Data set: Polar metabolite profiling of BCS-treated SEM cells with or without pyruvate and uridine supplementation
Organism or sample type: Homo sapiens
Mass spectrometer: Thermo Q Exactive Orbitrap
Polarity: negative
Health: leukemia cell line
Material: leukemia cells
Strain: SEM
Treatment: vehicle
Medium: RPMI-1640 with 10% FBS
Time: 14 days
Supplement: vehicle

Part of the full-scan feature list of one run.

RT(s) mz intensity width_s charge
304 199.982 7.9e6 114 -
304 229.959 5.4e6 124 -
304 394.762 3.3e6 4 -
304 189.992 2.5e6 23 -
304 207.982 1.7e6 10 -
304 335.016 1.6e6 13 -
305 394.881 2.4e6 15 -
305 151.981 7.5e6 111 -
305 259.970 2.8e6 13 -
307 257.970 1.1e7 9 -
307 87.996 4.3e6 9 -
307 214.987 2.7e6 104 -
307 88.106 1.5e6 16 -
308 216.979 5.5e6 105 -
308 395.182 3.3e6 16 -
308 201.021 2.7e6 34 -
309 275.979 4.8e7 110 -
309 199.010 1.3e7 108 -
309 258.091 5.9e6 37 -
309 204.979 5.3e6 108 -
309 395.173 5.2e6 16 -
309 206.990 2.3e6 6 -
309 212.017 1.7e6 18 -
309 154.996 1.6e6 13 -
311 226.008 4.3e6 57 -
311 232.993 3.1e6 4 -
311 139.023 2.2e6 35 -
312 200.013 2.0e6 63 -
314 395.050 2.1e6 10 -
314 261.980 1.9e7 106 -
314 351.978 1.1e7 108 -
314 257.999 5.3e6 6 -
315 87.996 4.7e6 9 -
315 106.996 3.2e6 22 -
316 395.020 9.7e6 14 -
316 257.945 2.7e6 72 -
317 138.986 2.9e8 114 -
317 273.976 4.2e7 110 -
317 230.990 2.4e7 111 -
317 196.979 1.5e7 114 -
317 257.995 1.5e7 38 -
317 275.972 5.1e6 91 -
317 232.985 2.5e6 7 -
317 207.982 1.8e6 16 -
317 229.998 1.5e6 19 -
318 257.953 7.7e6 76 -
318 261.204 2.4e6 111 -
318 394.930 6.5e6 98 -
318 258.977 5.0e6 7 -
318 306.967 3.1e6 12 -
319 395.186 2.9e6 6 -
320 262.987 2.9e6 86 -
320 228.996 1.9e6 8 -
320 352.981 1.9e6 7 -
321 87.885 1.9e7 22 -
321 170.995 1.2e7 107 -
321 87.996 5.4e6 6 -
321 395.167 4.6e6 4 -
321 394.915 2.2e6 6 -
321 88.107 2.1e6 19 -
321 198.986 1.5e6 29 -
323 205.986 1.5e7 107 -
323 274.980 7.4e6 98 -
323 394.999 6.0e6 92 -
323 94.996 3.1e6 35 -
323 243.985 2.2e6 53 -
323 154.995 2.0e6 23 -
323 197.480 2.0e6 7 -
323 184.023 1.5e6 6 -
324 303.974 3.5e7 111 -
324 395.948 5.7e6 7 -
324 258.018 2.4e6 42 -
324 397.963 3.2e7 104 -
324 257.869 5.5e6 16 -
324 185.969 4.5e6 117 -
324 259.970 2.0e6 7 -
324 188.984 1.7e6 19 -
325 395.020 1.0e7 6 -
325 258.010 6.6e6 35 -
325 394.746 2.8e6 13 -
325 394.882 2.3e6 3 -
326 308.990 5.3e6 107 -
327 87.885 2.0e7 6 -
327 352.970 7.7e6 103 -
327 225.997 2.9e6 7 -
327 791.017 2.6e6 20 -
327 212.984 2.4e6 35 -
327 88.106 2.3e6 19 -
327 202.987 1.9e6 15 -
327 352.981 1.8e6 10 -
327 278.983 1.5e6 32 -
327 258.026 1.4e6 25 -
327 247.977 1.4e6 11 -
328 138.020 2.9e7 110 -
328 232.973 2.0e7 108 -
328 394.992 1.5e7 104 -
328 257.970 1.0e7 10 -
328 138.988 2.9e6 29 -
328 111.994 2.3e6 18 -
328 234.985 2.2e6 28 -
328 124.987 2.1e6 31 -
328 108.003 1.8e6 10 -
328 305.978 1.5e6 7 -
330 395.173 5.0e6 10 -
331 394.896 4.4e6 7 -
331 87.996 7.0e6 10 -
331 257.874 4.7e6 4 -
331 139.985 2.8e6 41 -
331 189.992 2.0e6 10 -
333 134.007 2.8e6 44 -
333 123.986 1.7e6 9 -
333 212.017 1.6e6 7 -
334 306.985 3.7e8 107 -
334 276.987 1.4e7 91 -
334 242.982 1.3e7 103 -
334 205.974 2.0e6 23 -
336 395.968 4.0e8 104 -
336 229.986 2.0e8 111 -
336 307.989 4.7e7 107 -
336 394.938 2.0e7 99 -
336 257.992 1.1e7 16 -
336 794.939 1.1e7 63 -
336 174.984 8.0e6 45 -
336 171.987 7.8e6 105 -
336 304.977 6.1e6 102 -
336 257.870 5.4e6 12 -
336 398.966 5.3e6 44 -
336 98.743 5.3e6 107 -
336 394.754 4.8e6 8 -
336 94.996 3.0e6 6 -
337 394.923 1.1e7 34 1
337 257.959 7.9e6 79 -
337 153.997 1.8e8 108 -
337 87.885 2.0e7 10 -
337 155.992 9.3e6 99 -
337 87.996 6.3e6 7 -
337 203.995 6.1e6 104 -
337 305.970 3.8e6 64 -
337 198.002 2.8e6 9 -
338 394.912 1.1e7 39 1
338 306.949 2.1e6 51 -
339 795.940 3.0e6 35 -
339 259.970 2.6e6 18 -
339 112.987 1.9e6 34 -
340 257.865 2.0e6 13 -
340 174.002 2.5e6 88 -
340 170.991 1.7e6 10 -
340 212.017 1.7e6 7 -
340 241.974 1.6e6 16 -
340 120.999 1.5e6 12 -
341 394.965 2.4e9 105 -
341 396.960 1.9e8 102 -
341 394.745 3.1e6 10 -
342 790.942 4.4e8 61 1
342 260.992 3.0e7 107 1
342 398.958 5.7e6 85 -
342 277.995 4.6e6 48 -
342 162.002 3.6e6 101 -
342 123.994 2.6e6 12 -
342 88.107 2.4e6 16 -
343 321.984 4.2e6 41 -
343 308.981 3.4e7 107 -
343 231.982 1.8e7 109 -
343 155.000 1.2e7 105 -
343 153.992 1.1e7 15 -
343 154.985 7.3e6 16 -
343 87.883 6.0e6 23 -
343 153.988 2.3e6 15 -
343 123.986 1.9e6 6 -
343 138.968 1.6e6 16 -
344 258.098 2.0e6 11 -
344 307.022 1.8e6 12 -
345 201.021 1.8e6 7 -
345 352.981 1.5e6 15 -
346 395.020 1.0e7 9 -
346 106.996 2.6e6 6 -
346 395.014 2.1e6 7 -
346 207.982 1.6e6 10 -
347 258.092 4.4e6 6 -
347 184.961 1.6e6 7 -
347 173.007 1.5e6 9 -
349 228.012 3.1e7 9 1
349 272.002 9.7e6 10 -
349 758.970 9.0e6 38 -
349 257.875 2.6e6 6 -
349 126.986 1.5e6 6 -
350 394.923 4.6e6 6 -
350 269.039 4.5e6 9 -
350 198.014 6.2e6 9 1
350 594.978 2.1e6 6 1
352 394.759 2.7e6 4 -
352 89.024 8.6e6 13 -
352 138.002 4.5e6 26 -
352 586.992 2.6e6 21 -
352 273.999 1.7e6 6 -
353 181.992 9.4e6 25 1
353 380.986 1.9e6 31 -
354 367.007 1.9e6 54 -
355 80.965 2.3e6 15 -
355 255.233 2.3e6 136 -
356 94.980 2.3e6 25 -
356 123.015 1.8e6 21 -
358 167.005 6.9e6 22 1
359 759.973 2.8e6 41 -
361 129.019 3.1e7 10 -
361 390.036 2.4e6 22 -
361 137.104 2.3e6 15 -
362 391.033 8.2e6 22 1
362 85.029 4.3e6 10 -
362 219.175 2.4e6 41 -
364 87.009 1.5e6 10 -
364 83.014 1.5e6 22 -
365 347.026 5.5e6 16 1
365 191.020 2.0e7 32 -
365 112.988 7.1e6 15 -
365 111.009 7.1e6 22 1
365 190.036 6.4e6 24 1
365 130.087 4.0e6 18 1
365 102.019 2.9e6 13 1
365 130.023 2.0e6 27 1
365 364.052 1.5e6 15 1
367 173.009 1.8e7 21 1
367 142.998 1.1e7 21 1
367 99.009 7.9e6 25 -
367 147.030 7.6e6 32 1
367 145.014 3.6e6 24 1
367 137.104 2.7e6 12 -
368 537.008 2.9e6 25 -
368 383.047 2.1e6 29 1
371 556.024 1.4e6 28 -
371 165.040 1.6e6 32 -
372 555.021 5.9e6 28 -
372 85.029 3.3e6 13 1
374 362.993 3.6e7 59 1
374 275.013 3.2e7 61 -
374 233.030 7.1e6 30 1
375 89.024 4.7e6 28 -
377 409.043 3.6e6 24 1
378 337.012 1.6e6 77 -
378 277.008 1.4e6 62 -
380 335.017 1.8e7 78 -
380 276.016 4.1e6 62 -
381 351.012 3.2e6 71 -
381 112.988 2.8e6 4 -
383 726.996 6.5e6 39 1
383 245.015 3.7e6 59 1
386 336.020 2.7e6 78 -
389 364.990 8.7e6 44 1
389 175.025 4.6e6 6 -
389 330.047 2.3e6 2 -
389 145.014 1.9e6 16 -
390 394.965 2.6e8 3 1
390 257.981 6.4e7 3 1
390 306.985 2.6e7 3 1
390 229.986 5.1e6 3 1
390 260.993 2.0e6 3 1
390 350.976 1.8e6 3 1
390 790.942 1.5e7 4 1
390 138.986 8.3e6 4 1
390 152.989 7.0e6 4 -
390 169.992 5.4e6 4 -
404 394.965 1.3e8 3 1
404 257.981 2.1e7 3 1
404 306.985 1.1e7 3 1
404 790.942 7.2e6 6 1
404 152.988 3.0e6 6 -
404 138.986 2.5e6 6 -
404 229.986 1.6e6 3 -
411 99.009 1.8e6 18 -
413 394.965 1.2e8 3 1
413 257.981 1.5e7 3 1
413 306.985 1.2e7 3 1
417 257.981 4.9e6 3 1
425 394.965 1.7e8 3 1
425 257.981 1.9e7 3 1
425 306.985 1.7e7 3 1
425 790.942 1.0e7 5 -
425 152.989 2.3e6 6 -
425 138.986 2.1e6 5 -
425 175.025 1.7e6 9 -
433 364.991 1.2e8 9 1
433 128.035 1.6e7 10 1
433 165.996 2.5e6 10 1
433 146.046 1.7e6 9 -
435 366.986 1.0e7 9 1
435 321.001 2.9e6 10 1
436 99.009 1.9e6 12 -
437 518.962 1.9e6 9 1
437 274.000 5.7e6 9 1
437 390.036 3.1e6 9 -
437 230.010 1.6e6 9 1
439 391.033 1.2e7 9 1
439 123.999 1.4e6 12 1
440 394.965 7.3e7 3 1
440 383.047 8.3e6 8 1
440 306.985 7.7e6 3 1
440 333.019 7.5e6 9 1
440 289.029 3.3e6 9 1
440 191.020 3.4e7 12 1
440 129.019 2.3e7 15 1
440 257.981 1.2e7 3 1
440 181.992 4.0e6 22 1
440 152.989 2.5e6 6 -
440 138.986 1.9e6 6 -
440 169.992 1.8e6 6 -
440 138.002 1.7e6 24 -
441 242.028 1.5e6 6 1
441 114.056 3.9e6 13 1
447 261.061 4.2e6 16 1
449 105.019 2.4e6 15 -
450 167.005 3.0e6 42 1
452 394.965 2.7e7 4 1
452 257.981 3.2e6 4 1
452 306.985 2.6e6 4 1
453 180.067 1.7e6 11 1
455 190.094 2.9e6 12 -
461 87.009 1.6e6 44 -
475 94.980 3.4e6 51 -
476 394.965 2.3e7 3 1
476 257.981 4.1e6 3 1
476 364.991 2.2e6 3 -
476 306.985 1.9e6 3 1
478 130.014 3.2e6 27 -
478 219.175 2.8e6 56 -
484 363.038 4.4e6 14 1
484 381.048 2.6e6 15 1
484 135.030 2.6e6 21 -
485 96.970 2.5e6 8 -
485 111.009 1.9e6 92 -
486 335.022 1.9e6 5 -
489 335.042 2.0e7 9 1
489 334.047 5.3e6 9 -
490 355.052 4.7e6 14 -
490 337.058 4.4e6 7 1
491 163.025 7.7e7 12 1
491 103.004 1.8e7 12 1
493 165.040 2.3e7 9 1
493 307.048 2.0e7 9 1
493 306.051 4.9e6 9 -
493 309.063 4.7e6 6 1
493 87.009 1.6e6 6 -
494 327.057 4.2e6 10 1
494 135.030 8.6e7 9 1
494 279.053 2.2e7 7 1
494 278.056 5.1e6 7 -
496 245.043 3.5e6 9 -
497 173.009 8.2e6 33 1
497 320.998 5.1e6 9 1
497 226.012 2.3e6 25 -
499 226.996 3.6e7 13 1
499 142.999 1.0e7 16 1
499 208.986 6.1e6 24 1
499 87.009 4.6e6 6 -
499 98.967 1.8e6 16 -
500 99.009 6.2e6 15 1
500 214.996 4.4e6 9 -
500 161.009 3.0e6 10 -
500 71.014 2.2e6 6 -
500 309.046 1.8e6 6 1
500 216.993 1.6e6 9 -
500 117.019 1.4e6 78 -
502 174.041 2.2e6 20 -
503 145.014 4.1e8 9 1
503 115.003 1.2e7 9 1
503 190.036 5.9e6 17 1
503 291.036 4.5e6 6 1
503 180.991 3.4e6 10 -
503 337.041 3.3e6 7 1
504 391.032 5.7e6 11 1
505 96.970 4.7e6 12 -
505 390.036 1.5e6 9 -
521 394.965 1.0e7 3 -
521 364.991 1.5e6 3 1
524 195.051 2.8e6 11 1
526 165.040 2.4e7 12 1
526 339.074 5.5e6 9 1
526 255.992 1.7e6 9 1
527 168.012 7.9e6 12 1
529 365.053 3.1e6 13 -
529 130.051 2.5e6 9 1
529 383.064 1.7e6 13 1
532 94.980 3.6e6 33 -
532 383.047 2.2e6 9 1
533 408.059 1.4e6 15 -
533 101.024 2.3e6 35 1
535 119.035 1.5e6 10 -
536 375.038 4.7e6 5 1
536 393.048 1.9e6 5 -
536 391.033 3.1e6 14 1
536 368.055 1.5e6 7 1
538 189.004 1.9e6 16 -
538 229.976 1.5e6 14 -
538 381.981 1.4e6 13 1
539 175.016 1.6e7 6 -
539 174.017 6.3e6 29 -
541 87.009 1.7e7 7 -
541 124.007 1.1e7 10 -
541 300.039 5.3e6 9 1
541 175.011 4.9e6 16 -
541 353.993 1.6e6 9 -
